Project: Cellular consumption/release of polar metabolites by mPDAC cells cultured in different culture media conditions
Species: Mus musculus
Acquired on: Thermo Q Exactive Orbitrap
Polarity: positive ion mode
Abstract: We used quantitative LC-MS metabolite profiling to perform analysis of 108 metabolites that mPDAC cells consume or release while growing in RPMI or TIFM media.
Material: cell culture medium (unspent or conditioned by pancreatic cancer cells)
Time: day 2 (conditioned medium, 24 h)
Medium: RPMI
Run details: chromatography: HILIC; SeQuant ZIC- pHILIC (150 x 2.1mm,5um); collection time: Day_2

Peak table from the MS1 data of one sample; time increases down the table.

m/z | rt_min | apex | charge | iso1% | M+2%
203.053 | 10.21 | 4.7e5 | - | - | -
286.153 | 10.21 | 1.9e5 | - | - | -
103.087 | 10.21 | 1.0e5 | - | - | -
310.311 | 10.21 | 1.0e5 | - | - | -
213.124 | 10.21 | 8.4e4 | - | - | -
156.114 | 10.23 | 2.5e5 | - | - | -
384.323 | 10.23 | 1.1e5 | - | - | -
147.104 | 10.23 | 9.0e4 | - | - | -
193.095 | 10.23 | 7.9e4 | - | - | -
248.135 | 10.25 | 2.5e5 | - | - | -
244.080 | 10.25 | 2.3e5 | - | - | -
158.093 | 10.25 | 1.3e5 | - | - | -
191.041 | 10.25 | 1.3e5 | - | - | -
98.072 | 10.25 | 1.0e5 | - | - | -
92.071 | 10.25 | 1.0e5 | - | - | -
150.087 | 10.27 | 3.2e5 | - | - | -
210.138 | 10.27 | 3.0e5 | - | - | -
153.024 | 10.27 | 2.9e5 | - | - | -
132.102 | 10.27 | 2.1e5 | - | - | -
150.014 | 10.27 | 1.4e5 | - | - | -
160.181 | 10.27 | 1.2e5 | - | - | -
130.098 | 10.27 | 1.0e5 | - | - | -
280.049 | 10.27 | 8.0e4 | - | - | -
149.081 | 10.29 | 3.5e5 | - | - | -
209.135 | 10.29 | 1.6e5 | - | - | -
88.040 | 10.29 | 1.2e5 | - | - | -
204.112 | 10.29 | 1.2e5 | - | - | -
111.065 | 10.29 | 1.2e5 | - | - | -
335.157 | 10.29 | 8.1e4 | - | - | -
318.124 | 10.31 | 3.7e5 | - | - | -
282.170 | 10.31 | 1.8e5 | - | - | -
391.285 | 10.31 | 1.8e5 | - | - | -
117.066 | 10.31 | 1.7e5 | - | - | -
247.141 | 10.31 | 1.6e5 | - | - | -
255.187 | 10.31 | 1.5e5 | - | - | -
80.051 | 10.31 | 1.2e5 | - | - | -
170.129 | 10.31 | 1.2e5 | - | - | -
102.128 | 10.31 | 8.4e4 | - | - | -
123.056 | 10.31 | 8.3e4 | - | - | -
292.153 | 10.33 | 4.5e5 | - | - | -
